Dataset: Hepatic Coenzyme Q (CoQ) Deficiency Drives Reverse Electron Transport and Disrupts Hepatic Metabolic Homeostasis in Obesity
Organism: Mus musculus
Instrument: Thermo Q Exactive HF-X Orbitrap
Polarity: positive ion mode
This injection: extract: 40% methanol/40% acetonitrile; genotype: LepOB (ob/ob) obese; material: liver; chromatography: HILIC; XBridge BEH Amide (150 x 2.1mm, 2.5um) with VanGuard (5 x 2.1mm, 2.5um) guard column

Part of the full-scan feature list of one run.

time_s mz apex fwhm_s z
1254 116.107 3.0e4 69 -
1260 143.118 1.8e4 33 -
1271 88.113 1.6e4 51 -
1274 204.940 1.3e5 105 -
1278 139.972 2.2e4 20 -
1285 200.997 1.0e5 45 -
1285 90.527 7.2e4 149 -
1290 170.129 6.0e4 20 -
1299 385.255 3.4e4 19 -
1300 358.899 2.5e4 18 -
1300 394.876 2.0e4 15 -
1300 291.968 1.5e4 23 -
1302 115.095 1.5e5 14 -
1302 157.029 5.8e4 23 -
1302 303.945 5.7e4 15 -
1302 305.943 5.6e4 18 -
1302 180.033 4.1e4 18 -
1302 140.991 3.0e4 24 -
1302 341.872 2.8e4 46 -
1302 117.114 2.5e4 27 -
1302 175.039 2.5e4 15 -
1302 216.028 1.9e4 21 -
1302 239.032 1.9e4 20 -
1303 341.228 1.3e5 21 1
1303 271.964 8.9e4 17 -
1303 203.035 6.4e4 28 -
1303 138.993 5.2e4 32 -
1303 198.055 3.4e4 23 -
1303 276.934 2.5e4 14 -
1303 307.940 2.4e4 14 -
1303 211.913 1.5e4 23 -
1305 120.982 7.5e4 17 -
1305 122.980 3.0e4 21 -
1305 356.901 2.6e4 13 -
1305 278.932 2.3e4 17 -
1305 209.915 1.6e4 21 -
1305 148.989 1.6e4 25 -
